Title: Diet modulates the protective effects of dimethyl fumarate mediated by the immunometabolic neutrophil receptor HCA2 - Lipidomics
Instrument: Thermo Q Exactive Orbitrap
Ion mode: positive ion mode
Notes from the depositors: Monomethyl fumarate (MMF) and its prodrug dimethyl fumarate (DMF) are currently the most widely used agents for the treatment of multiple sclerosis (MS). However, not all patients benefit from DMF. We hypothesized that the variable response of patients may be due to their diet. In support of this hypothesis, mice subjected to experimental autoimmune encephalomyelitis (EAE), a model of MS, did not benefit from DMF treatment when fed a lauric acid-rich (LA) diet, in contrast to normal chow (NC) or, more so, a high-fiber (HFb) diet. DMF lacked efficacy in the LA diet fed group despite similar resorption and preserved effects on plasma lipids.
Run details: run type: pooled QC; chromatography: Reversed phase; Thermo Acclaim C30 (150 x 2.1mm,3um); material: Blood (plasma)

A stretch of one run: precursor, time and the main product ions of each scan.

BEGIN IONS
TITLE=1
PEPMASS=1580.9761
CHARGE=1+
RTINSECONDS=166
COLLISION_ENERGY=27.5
1321.2172 4
1159.2329 4
925.4991 3
759.4182 3
542.3239 57
483.2498 100
248.7764 3
166.7146 2
146.9821 3
144.6554 2
END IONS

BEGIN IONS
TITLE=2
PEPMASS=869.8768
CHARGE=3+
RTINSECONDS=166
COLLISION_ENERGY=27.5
463.2602 5
415.2546 6
375.2025 6
371.2284 7
331.1754 5
327.2022 9
310.2820 10
309.2797 100
309.2444 5
308.2662 5
307.2639 19
287.1487 7
283.2638 4
283.1761 11
239.1498 10
221.1383 5
199.0972 4
195.1230 6
END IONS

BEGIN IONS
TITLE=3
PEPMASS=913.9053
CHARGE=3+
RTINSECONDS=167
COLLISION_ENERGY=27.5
507.2896 3
503.3050 4
463.2562 4
419.2303 4
415.2571 5
375.2049 5
371.2311 7
327.2017 9
310.2831 16
309.2796 100
308.2676 3
307.2633 12
287.1494 4
283.1756 9
239.1497 6
221.1399 7
199.0975 3
195.1237 4
END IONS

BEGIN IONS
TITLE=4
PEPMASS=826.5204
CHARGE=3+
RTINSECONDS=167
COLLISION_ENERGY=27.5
1302.8573 5
1096.1377 5
631.8539 4
459.2878 5
415.2579 5
371.2320 6
310.2838 22
309.3153 6
309.2799 100
307.2653 14
287.1497 7
283.2635 17
283.1769 13
281.2484 8
243.1241 5
239.1501 10
221.1395 8
177.1127 29
END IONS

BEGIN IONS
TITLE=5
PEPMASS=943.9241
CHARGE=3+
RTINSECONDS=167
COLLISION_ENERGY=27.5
2018.4189 4
1346.6996 4
1179.0134 5
1054.1558 5
554.8953 4
510.1383 7
507.2883 4
419.2286 4
371.2280 6
331.1815 4
327.2028 5
310.2832 27
309.3152 6
309.2797 100
283.2615 4
283.1753 7
239.1496 5
199.0962 3
END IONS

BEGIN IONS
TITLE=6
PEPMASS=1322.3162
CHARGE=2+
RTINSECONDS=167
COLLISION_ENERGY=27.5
2202.9133 14
753.3731 9
730.4198 9
543.3284 32
542.3245 100
484.2548 19
483.2501 96
464.5338 8
402.2507 9
362.2325 7
315.7249 7
267.0147 8
266.1080 7
238.2282 6
193.5414 7
END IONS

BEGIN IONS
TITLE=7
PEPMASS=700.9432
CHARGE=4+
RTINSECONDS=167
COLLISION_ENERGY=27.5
1998.0322 21
1752.7290 25
1558.9435 22
903.3501 25
640.3187 17
459.9084 17
318.4343 16
310.2822 30
309.2800 100
283.2639 22
265.1345 15
201.2408 11
END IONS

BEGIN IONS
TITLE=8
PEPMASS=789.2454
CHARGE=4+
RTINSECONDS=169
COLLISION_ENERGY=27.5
1835.1519 4
1787.8135 4
1677.3824 4
1440.0697 4
419.2292 3
415.2528 4
403.5018 3
371.2274 3
358.2489 3
351.7469 3
327.2023 5
310.2829 11
309.2799 100
309.2444 6
283.2633 8
283.1766 8
260.6808 3
221.1390 4
END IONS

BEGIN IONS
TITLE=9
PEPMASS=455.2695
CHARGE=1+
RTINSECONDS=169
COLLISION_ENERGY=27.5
455.2757 6
399.2115 100
343.1479 6
237.1065 6
236.0986 76
235.0907 86
203.1186 51
189.1029 11
186.0924 4
176.0949 4
175.0873 5
161.0712 6
152.0534 17
146.0604 13
120.0813 30
91.9517 5
90.0375 4
85.0525 24
END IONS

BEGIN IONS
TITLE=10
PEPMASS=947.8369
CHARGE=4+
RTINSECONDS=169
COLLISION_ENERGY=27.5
3724.8967 15
1727.9285 13
1236.6348 14
508.6751 13
453.4327 10
310.2849 18
309.2802 100
285.0704 8
280.9392 8
END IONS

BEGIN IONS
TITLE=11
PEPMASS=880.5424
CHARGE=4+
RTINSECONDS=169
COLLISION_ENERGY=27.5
1814.7748 10
1557.0912 11
1250.9241 8
673.5097 7
661.5692 9
446.4364 6
371.2296 11
327.2031 13
310.2840 24
309.2801 100
297.9593 6
283.2660 6
283.1768 7
281.2482 8
END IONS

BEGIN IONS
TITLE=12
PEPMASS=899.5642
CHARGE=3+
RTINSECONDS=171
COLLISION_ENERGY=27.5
551.3103 3
507.2815 3
463.2582 3
459.2802 3
419.2305 4
415.2572 5
371.2294 5
331.1771 5
327.2016 7
310.2832 18
309.2798 100
283.2639 3
283.1765 8
243.1234 3
239.1492 5
221.1389 4
199.0969 4
195.1235 4
END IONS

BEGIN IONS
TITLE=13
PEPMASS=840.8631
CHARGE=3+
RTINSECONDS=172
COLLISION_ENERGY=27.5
415.2544 3
371.2288 4
331.1763 5
327.2032 7
310.2831 17
309.2796 100
287.1493 5
283.2645 7
283.1763 7
243.1238 4
239.1496 7
221.1390 3
219.1226 3
199.0971 3
195.1230 6
184.0739 6
177.1128 22
175.0965 4
END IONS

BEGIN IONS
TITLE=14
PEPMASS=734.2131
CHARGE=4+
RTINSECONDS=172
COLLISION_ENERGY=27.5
2311.2368 6
1273.8308 5
368.7418 3
327.2042 5
310.2844 13
309.2797 100
283.2636 14
283.1764 5
243.1242 3
239.1506 5
221.1389 4
END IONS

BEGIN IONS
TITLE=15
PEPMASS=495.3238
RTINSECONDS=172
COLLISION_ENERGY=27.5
495.3275 5
475.8858 3
456.6556 3
232.1706 2
215.8448 3
206.2639 3
185.0775 11
184.0741 100
145.1790 3
141.0704 2
125.8398 2
119.1326 2
105.1109 11
104.1075 35
93.0037 2
91.9500 5
89.1004 3
85.9709 2
END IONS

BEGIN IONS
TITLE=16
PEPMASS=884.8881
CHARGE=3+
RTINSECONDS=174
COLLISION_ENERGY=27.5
518.3270 4
507.2812 2
463.2551 3
419.2323 2
415.2551 4
375.2042 3
371.2281 5
331.1775 3
327.2034 5
310.2829 17
309.2798 100
287.1495 3
283.2651 3
283.1758 7
243.1240 3
239.1495 5
221.1389 3
199.0968 3
END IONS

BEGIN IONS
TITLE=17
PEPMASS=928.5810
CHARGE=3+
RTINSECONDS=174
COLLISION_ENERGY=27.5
1495.9130 3
551.3051 2
507.2824 4
463.2533 4
419.2307 3
415.2555 3
375.2014 2
371.2296 4
331.1769 2
327.2032 5
310.2824 10
309.2799 100
307.2634 2
287.1511 4
283.1765 6
243.1246 2
239.1499 4
221.1389 3
END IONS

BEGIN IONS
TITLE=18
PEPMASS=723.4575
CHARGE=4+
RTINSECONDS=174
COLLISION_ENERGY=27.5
1461.5244 5
523.0190 5
475.6410 4
463.2517 6
458.4389 4
327.2025 7
310.2826 22
309.2798 100
283.2645 19
283.1760 7
265.2521 4
239.1495 6
END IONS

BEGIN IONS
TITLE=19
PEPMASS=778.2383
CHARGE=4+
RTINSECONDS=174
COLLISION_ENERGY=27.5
2345.1001 4
2002.7579 3
1782.0217 3
1102.4061 3
511.6332 3
463.2544 3
459.2811 3
415.2564 4
371.2298 5
327.2018 4
310.2832 19
309.2797 100
283.2642 4
283.1759 9
243.1233 4
239.1494 5
221.1395 5
219.1241 3
END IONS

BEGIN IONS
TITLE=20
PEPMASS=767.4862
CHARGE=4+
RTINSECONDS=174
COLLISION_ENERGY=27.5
2143.8184 3
547.3350 3
503.3075 3
463.2567 5
415.2569 3
375.2050 5
371.2290 4
331.1758 4
327.2032 6
310.2835 19
309.2799 100
287.1498 5
283.2640 12
283.1768 7
265.2542 3
243.1237 4
239.1498 8
221.1382 5
END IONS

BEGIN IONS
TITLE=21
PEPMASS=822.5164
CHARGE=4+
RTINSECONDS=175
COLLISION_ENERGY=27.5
1921.1902 4
830.0749 4
562.3350 3
505.1400 3
459.2821 4
371.2287 4
327.2037 4
311.2867 3
310.2831 27
309.3150 6
309.2796 100
291.5432 2
283.1764 5
239.1497 3
END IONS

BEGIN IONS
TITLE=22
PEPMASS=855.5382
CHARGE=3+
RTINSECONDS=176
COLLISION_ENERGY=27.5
463.2554 3
419.2310 3
415.2553 4
375.2022 3
371.2295 3
331.1768 4
327.2015 5
310.2832 18
309.2797 100
287.1498 3
283.2641 4
283.1769 7
243.1226 3
239.1503 6
221.1385 3
199.0967 3
195.1229 3
177.1128 22
END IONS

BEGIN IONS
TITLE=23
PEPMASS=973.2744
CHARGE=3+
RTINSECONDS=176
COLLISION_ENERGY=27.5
1241.0205 3
538.7306 3
507.2818 4
463.2548 3
460.7525 2
419.2295 4
415.2561 5
375.2015 4
371.2301 4
327.2017 4
311.2835 2
310.2827 27
309.2797 100
287.1498 2
283.1758 3
243.1238 3
239.1495 4
221.1394 2
END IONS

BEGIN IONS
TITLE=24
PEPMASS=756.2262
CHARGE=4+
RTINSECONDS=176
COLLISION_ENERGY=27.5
1484.2134 3
955.0399 2
811.7441 2
507.2804 3
503.3076 3
415.2565 4
371.2304 2
331.1776 3
327.2033 5
310.2828 16
309.2796 100
287.1487 3
283.2653 5
283.1760 6
247.2428 2
243.1225 2
239.1498 6
221.1395 5
END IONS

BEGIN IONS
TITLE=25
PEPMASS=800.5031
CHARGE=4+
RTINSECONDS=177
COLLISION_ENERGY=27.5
2376.2952 4
2195.8652 3
1628.2479 3
986.0770 3
547.3430 4
459.2775 3
419.2323 3
415.2584 3
371.2287 7
331.1775 3
327.2023 7
310.2833 22
309.2799 100
287.1503 5
283.1755 5
265.1654 3
239.1494 5
221.1390 5
END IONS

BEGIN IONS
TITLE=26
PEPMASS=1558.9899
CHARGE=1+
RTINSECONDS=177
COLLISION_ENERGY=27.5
985.0942 14
568.3440 33
518.3247 99
509.2662 60
459.2506 100
432.9094 9
408.3350 9
326.0777 8
313.2751 17
307.7437 8
211.9929 8
146.9820 29
137.1629 6
130.1366 5
129.1165 6
END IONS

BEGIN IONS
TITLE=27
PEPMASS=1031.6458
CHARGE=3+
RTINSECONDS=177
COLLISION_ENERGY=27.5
1530.1078 10
1419.3345 10
1248.2924 12
721.9138 9
536.3033 26
535.3022 14
534.3035 15
477.2291 20
476.2286 16
475.2271 17
418.9227 8
398.1144 8
371.2248 8
327.2021 8
310.2826 14
309.2794 100
283.1769 8
END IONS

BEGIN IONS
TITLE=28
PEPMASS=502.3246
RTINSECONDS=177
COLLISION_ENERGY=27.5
443.2556 35
234.2432 13
231.1314 10
217.2688 11
181.0251 16
163.0167 17
91.9504 49
86.0966 100
78.9880 10
65.0749 10
END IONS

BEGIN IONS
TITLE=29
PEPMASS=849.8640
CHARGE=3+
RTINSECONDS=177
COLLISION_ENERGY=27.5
1756.0349 3
419.2292 3
371.2295 5
331.1757 3
327.2026 8
310.2832 19
309.2795 100
307.2650 3
287.1499 5
283.1761 7
243.1232 5
239.1500 7
221.1391 4
199.0969 3
195.1231 4
178.1164 3
177.1128 27
175.0967 4
END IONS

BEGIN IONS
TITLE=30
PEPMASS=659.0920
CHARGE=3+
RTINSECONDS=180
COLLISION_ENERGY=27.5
1895.9457 19
1655.3373 19
1059.9899 17
622.2200 18
521.6970 17
393.0303 21
375.1989 15
345.0088 18
318.8351 14
309.2800 40
307.2630 100
297.7697 13
297.3571 12
283.1756 15
239.1481 15
237.3095 13
196.6456 12
177.1122 61
END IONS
